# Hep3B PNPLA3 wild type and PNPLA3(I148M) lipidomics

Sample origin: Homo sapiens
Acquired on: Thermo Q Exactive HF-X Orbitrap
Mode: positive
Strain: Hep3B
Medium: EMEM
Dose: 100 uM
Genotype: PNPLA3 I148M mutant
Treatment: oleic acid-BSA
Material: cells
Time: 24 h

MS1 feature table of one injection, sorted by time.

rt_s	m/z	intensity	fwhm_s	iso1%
720	1560.1008	1.1e6	10	90
720	556.4416	1.1e6	28	-
720	848.5551	1.0e6	13	-
720	1565.1308	8.6e5	12	-
720	674.5109	6.2e5	9	-
720	302.7892	5.6e5	10	-
720	740.5214	5.2e5	21	-
721	627.5342	5.8e6	9	41
721	790.5346	3.8e6	9	36
721	1540.1280	2.1e6	10	83
721	1579.1482	8.5e5	8	-
721	814.5724	7.0e5	5	-
722	589.5185	3.0e6	9	41
722	1498.0830	1.1e6	7	93
722	583.5086	1.1e6	6	-
722	766.3445	8.8e5	21	-
722	848.6176	7.1e5	27	-
722	791.0465	5.6e5	8	-
723	822.6001	7.1e6	20	56
723	753.5488	7.0e5	3	-
723	1502.1096	6.7e5	9	-
723	752.5197	1.1e6	10	-
723	1496.0857	7.4e5	8	-
724	693.5618	1.9e6	8	-
724	1527.1166	8.6e5	14	88
724	685.2035	8.4e5	22	-
724	632.5243	8.3e5	15	-
724	695.6433	6.5e5	10	-
724	775.5544	5.3e5	9	-
725	713.6554	3.1e6	8	52
725	776.5161	1.3e6	6	-
725	1306.0631	1.2e6	9	79
725	1564.1234	1.1e6	9	-
725	1522.0816	8.7e5	9	128
725	778.9010	7.5e5	19	-
725	1314.1116	6.9e5	8	-
725	1484.0685	6.7e5	5	-
725	1370.0951	6.0e5	7	92
725	790.5917	5.4e5	9	-
726	264.2684	3.5e6	6	21
726	1501.0992	1.0e6	10	-
726	1332.0800	9.5e5	6	75
726	512.4154	9.2e5	60	-
726	1512.0974	5.5e5	6	-
727	502.4979	3.3e6	7	39
727	1076.0311	1.2e6	5	88
727	1124.9755	7.5e5	9	-
727	686.2012	7.2e5	18	-
727	1507.1452	5.9e5	6	-
728	613.5188	3.7e6	7	43
728	692.5584	2.7e6	24	-
728	576.4749	2.5e6	9	39
728	582.5566	2.3e6	8	48
728	570.4572	1.9e6	59	41
728	762.5376	1.4e6	6	70
728	802.5609	9.5e5	20	-
728	1508.0655	7.7e5	4	127
728	1078.7252	7.3e5	10	-
728	609.5240	7.1e5	6	-
728	674.5108	7.0e5	7	-
728	639.5346	5.8e5	9	-
728	1344.0806	5.4e5	6	-
729	1313.1075	8.1e5	9	-
729	282.2788	8.0e5	24	-
729	704.6304	5.8e5	18	-
729	452.3943	5.6e5	27	-
729	840.5738	1.0e6	12	41
729	718.6457	9.5e5	52	-
729	693.6862	8.9e5	8	41
730	526.4312	1.8e6	62	-
730	784.5184	9.4e5	9	-
730	496.4204	9.2e5	24	-
730	582.5090	7.1e5	11	-
730	804.6068	6.5e5	8	-
730	526.5195	5.8e5	6	-
731	776.5439	5.3e6	11	48
731	918.6058	1.8e6	5	59
731	641.5496	1.4e6	6	-
731	540.4466	1.1e6	42	-
731	668.6167	9.7e5	35	-
731	837.5456	7.3e5	9	-
731	738.5409	5.9e5	13	-
731	804.5511	5.6e5	20	-
731	679.4689	5.2e5	6	-
732	719.6062	2.6e6	12	-
732	665.6549	2.0e6	38	-
732	838.5586	1.9e6	12	57
732	658.5402	1.5e6	7	54
732	482.4049	1.3e6	39	39
732	663.4949	7.4e5	8	58
733	682.6534	2.5e6	28	26
733	658.5096	1.5e6	50	-
733	708.5487	7.4e5	19	-
733	313.3209	6.7e5	25	-
734	886.6314	2.3e6	13	68
734	723.6016	2.1e6	21	-
734	699.6034	1.1e6	28	-
734	730.6812	7.9e5	10	-
735	683.6083	1.7e6	27	-
735	591.5343	1.6e6	13	42
735	729.6606	1.6e6	17	-
735	720.6084	1.1e6	13	32
735	666.6016	7.4e5	23	-
735	468.3893	6.4e5	30	-
735	527.4344	5.6e5	20	-
736	681.6501	5.2e6	36	-
736	274.2738	1.7e6	24	21
736	844.5841	1.5e6	11	69
736	572.5245	1.5e6	7	30
736	584.4730	1.0e6	50	-
736	246.1011	8.8e5	22	-
736	833.6529	6.3e5	11	55
736	615.4869	6.1e5	36	-
737	702.6216	7.4e6	34	-
737	667.6130	1.9e6	31	-
737	742.5739	1.6e6	17	-
737	708.6087	6.7e5	22	-
737	384.3255	6.3e5	14	-
738	657.5925	1.3e6	27	-
738	227.0701	1.1e6	57	-
738	702.6514	1.0e6	59	-
738	613.4794	5.2e5	10	-
738	587.4636	9.0e5	6	45
738	730.6586	5.1e5	13	-
739	745.6559	2.3e6	15	-
739	703.6249	2.3e6	27	-
739	614.4836	1.9e6	30	-
739	707.6049	1.5e6	18	-
739	665.5980	1.4e6	23	-
739	684.6114	7.9e5	31	-
739	700.5267	6.4e5	13	-
739	707.4905	6.0e5	16	-
739	711.4931	5.4e5	10	62
739	686.5567	5.4e5	7	-
740	724.6045	1.2e6	22	-
740	438.3784	6.8e5	27	-
740	700.6058	5.6e5	21	-
741	600.4677	1.2e6	28	-
741	743.5771	8.9e5	15	-
741	790.5735	5.7e5	10	-
742	577.5188	4.8e6	11	39
742	707.5416	2.9e6	13	-
742	586.5166	1.6e6	11	51
742	816.5896	7.8e5	5	60
742	672.5248	7.7e5	19	-
742	810.5312	6.8e5	5	-
743	737.5085	6.9e5	7	-
743	740.5549	6.4e5	5	-
743	684.5557	5.4e5	5	-
744	603.5342	4.8e6	9	50
744	882.5972	1.6e6	5	69
744	628.4989	1.2e6	23	-
744	608.5250	7.9e5	6	-
744	632.5244	6.6e5	5	-
745	718.5736	7.7e6	11	47
745	856.5820	4.9e6	5	53
745	858.5967	4.5e6	6	39
745	546.5243	3.0e6	9	-
745	564.5348	2.8e6	7	-
745	658.5402	1.4e6	7	-
745	688.5201	9.1e5	40	-
745	715.5269	5.7e5	5	-
746	757.6205	4.9e6	6	38
746	744.5889	2.5e6	8	-
746	780.5899	2.3e6	5	-
746	772.5239	2.1e6	4	-
746	932.6221	2.0e6	4	-
746	655.5654	1.5e6	5	56
747	1570.1749	2.4e6	4	56
747	798.5393	2.4e6	12	-
747	728.7840	2.4e6	3	-
747	740.4237	2.4e6	3	-
747	1594.1779	1.7e6	4	101
747	1516.1286	1.4e6	4	-
747	1476.1003	1.4e6	3	-
747	1468.1299	7.2e6	4	82
748	1528.1309	3.4e6	9	100
748	1518.1430	2.1e6	4	125
748	629.5497	2.0e6	5	-
748	1491.1833	1.9e6	6	86
748	730.5743	1.1e6	6	-
749	214.4753	3.9e6	6	-
749	760.4104	3.5e6	5	-
749	906.6054	2.6e6	5	84
749	1542.1448	2.4e6	6	99
749	1151.3639	1.7e6	3	-
750	771.5737	3.4e6	5	70
750	1159.8486	1.6e6	4	-
751	1555.1464	4.5e6	9	65
751	761.9607	2.0e6	9	-
752	1151.8648	3.2e6	6	97
752	1900.9558	2.8e6	7	-
752	761.9844	2.4e6	12	-
752	1531.1480	1.8e6	6	240
753	767.7741	6.8e6	7	-
753	755.4765	6.3e6	7	-
753	214.4736	5.0e6	14	-
753	762.6712	2.8e6	6	-
753	1900.4539	2.6e6	9	-
753	1521.2815	2.1e6	6	-
753	780.0580	1.9e6	5	-
753	760.4567	4.7e6	10	-
754	1544.6605	2.0e6	6	108
754	1913.4597	1.8e6	3	136
755	651.5348	3.3e6	7	-
757	692.5228	2.3e6	6	-
757	1926.4668	1.8e6	5	176
759	1177.8825	2.9e6	9	-
760	794.1109	4.8e6	12	-
760	781.1766	4.8e6	13	-
760	787.0149	3.6e6	5	-
760	1571.6779	2.4e6	7	-
760	302.7917	1.8e6	19	-
761	757.6219	6.6e6	12	50
761	797.5892	2.2e6	8	81
762	1571.1775	4.0e6	10	-
762	1190.8907	2.0e6	6	107
762	840.5738	1.9e6	8	-
762	1570.1740	1.9e6	19	-
763	786.4184	2.8e6	8	143
763	787.1920	1.7e6	10	-
764	786.4658	4.0e6	18	51
764	1595.1781	1.9e6	7	-
764	824.5560	1.8e6	8	-
765	1478.1153	7.6e6	10	108
765	757.5581	2.4e6	5	-
765	214.4683	2.0e6	6	-
766	1436.0689	4.7e6	6	74
766	882.6070	2.6e6	4	-
766	756.5530	2.5e6	8	-
767	1598.2024	2.9e6	14	-
768	1889.9160	3.4e6	4	-
769	786.2077	2.0e6	10	-
769	1902.9208	1.8e6	6	-
769	339.2889	1.5e6	8	-
770	1881.9015	3.1e6	5	-
770	1868.8887	1.5e6	7	-
771	1881.3994	3.7e6	5	86
771	1596.1932	3.0e6	18	117
771	830.6395	1.1e6	7	-
772	1533.1562	7.3e6	11	30
772	1860.3768	4.4e6	3	127
772	1510.0863	2.8e6	5	142
772	744.9158	2.2e6	8	-
772	214.4713	4.6e6	21	-
773	1893.3959	1.5e6	6	-
775	302.7892	1.3e6	17	-
776	1562.1165	5.2e6	11	-
776	800.6150	2.2e6	10	54
776	1897.3768	1.9e6	3	-
776	1000.8995	1.8e6	12	-
777	1534.0932	1.9e6	6	97
777	768.1592	1.6e6	7	-
777	1908.8776	1.4e6	3	-
777	1006.8614	1.3e6	7	-
777	341.3047	1.2e6	7	-
777	1905.3995	1.0e6	4	-
778	816.5759	6.7e6	17	51
778	806.5056	1.4e6	8	-
778	1584.1175	1.2e6	8	-
779	762.3681	5.5e6	6	-
779	1563.1193	4.7e6	11	68
779	1578.1470	3.9e6	10	90
779	1486.0836	2.5e6	11	120
779	763.3584	2.5e6	6	-
779	1921.3802	2.0e6	5	-
779	754.4898	1.6e6	21	-
779	1909.3798	1.5e6	6	-
779	1582.1678	1.5e6	15	-
779	1570.1764	9.1e5	18	-
779	774.8137	5.2e6	6	-
779	775.8317	2.7e6	6	-
779	534.5238	1.2e6	8	-
779	852.5071	1.0e6	4	-
779	1919.8756	9.7e5	6	-
779	1929.3977	8.5e5	5	138
779	732.5880	8.4e5	20	-
780	1558.0965	7.5e6	7	94
780	963.9051	4.4e6	11	61
780	1931.3763	1.8e6	7	-
781	820.5831	6.2e6	9	41
781	658.5401	5.3e6	11	42
781	1577.1424	1.5e6	16	-
781	1585.1189	1.1e6	9	-
782	793.5661	1.7e6	17	-
783	540.5344	1.8e6	6	-
783	774.5605	7.8e5	5	-
783	1478.1140	7.6e5	16	-
784	1581.1662	3.4e6	17	-
784	653.5492	2.2e6	8	52
784	1283.8197	1.0e6	4	-
784	721.5472	9.2e5	5	-
784	1551.1204	8.1e5	5	-
785	815.6252	3.0e6	19	-
785	793.0944	2.7e6	9	-
785	780.1862	2.7e6	8	-
785	766.7528	1.7e6	22	-
785	668.5323	1.6e6	8	-
785	1553.1338	1.2e6	13	-
785	740.5196	9.6e5	5	-
785	707.4906	7.0e5	9	-
785	1541.1222	6.5e5	6	-
786	339.2892	3.8e6	10	26
786	760.5036	2.2e6	27	-
786	777.5636	1.9e6	7	-
786	754.6164	1.8e6	54	-
786	786.7345	1.1e6	11	-
786	1477.1092	1.1e6	7	-
786	866.5904	9.2e5	11	-
786	1588.1340	7.6e5	6	-
786	750.5918	3.2e6	17	-
786	835.6021	2.5e6	49	-
786	550.6284	1.8e6	12	-
786	786.4904	1.7e6	21	48
786	1449.0882	1.1e6	6	123
787	733.6213	5.9e6	12	49
787	832.5827	2.9e6	24	-
787	667.5291	2.6e6	9	-
787	537.5352	1.2e6	87	-
787	385.2735	9.1e5	8	-
787	786.1828	7.7e5	6	-
787	864.6386	7.0e5	11	-
787	755.4794	6.2e5	17	-
788	689.5113	3.3e6	9	67
788	830.6374	1.8e6	28	-
788	799.5445	1.6e6	23	-
788	804.6204	1.0e6	20	-
788	809.0833	8.4e5	16	-
788	658.5952	7.7e5	9	-
788	785.0864	7.5e5	18	-
789	834.5978	4.7e6	49	-
789	824.5563	4.0e6	21	50
789	705.4846	2.2e6	10	57
789	1475.1063	1.5e6	8	131
789	703.5742	1.5e6	42	-
789	1558.1706	7.9e5	6	-
789	730.5374	5.7e5	6	-
790	833.5860	1.6e6	19	-
790	282.2790	1.0e6	10	-
790	1568.1559	8.1e5	16	-
790	591.5343	7.9e5	12	-
792	804.5745	2.3e6	15	-
792	566.5503	1.4e6	7	-
792	1518.1452	9.6e5	9	82
792	850.5632	7.6e5	20	-
792	1357.8340	6.5e5	5	69
793	766.5356	6.1e6	10	46
793	1488.0997	2.7e6	5	75
793	1552.1301	1.2e6	7	-
793	1506.1381	1.0e6	18	-
793	744.4756	9.7e5	7	-
793	821.5877	9.2e5	9	-
793	1533.1572	8.6e5	9	-
793	551.6320	7.8e5	8	-
793	858.5971	7.5e5	13	-
793	782.5056	5.8e5	8	-
793	809.6494	2.7e6	17	-
793	752.5589	1.9e6	7	58
793	1335.8515	1.5e6	5	-
793	795.6087	1.1e6	14	-
793	788.5208	1.0e6	11	-
793	1543.1465	5.3e5	13	-
793	1594.1755	5.3e5	11	-
794	1148.7652	1.3e6	6	69
794	813.5511	7.2e5	32	74
794	412.7773	5.5e5	21	-
795	805.5778	1.2e6	23	-
795	214.4692	1.2e6	18	-
796	601.4724	6.1e5	12	-
797	876.5697	1.2e6	22	-
797	527.4348	6.9e5	23	-
797	870.5525	6.1e5	20	58
797	802.5772	6.0e5	13	-
797	800.5467	5.5e5	12	-
798	810.6521	1.2e6	10	-
798	831.6403	1.1e6	21	-
798	760.6895	6.5e5	14	-
798	755.6203	5.4e5	34	-
800	798.5413	2.6e6	22	-
800	908.6221	2.5e6	5	39
800	631.5656	2.3e6	6	42
800	944.5582	1.0e6	20	-
800	796.0765	7.5e5	14	-
800	786.7353	7.2e5	5	-
800	891.5957	6.9e5	7	-
800	782.6038	5.9e5	18	-
800	840.5824	5.6e5	20	-
800	759.6369	2.3e6	15	-
800	745.6569	1.9e6	17	-
800	829.6787	7.6e5	18	-
801	756.5532	6.8e6	10	44
801	818.6055	4.5e6	17	56
801	556.4417	1.3e6	71	-
801	1027.9121	1.1e6	22	68
801	771.6361	9.1e5	19	59
801	1563.1550	5.5e5	5	84
803	737.5837	7.7e5	21	-
803	1001.9052	6.9e5	69	-
803	767.6019	6.5e5	9	-
803	1128.7371	6.5e5	6	47
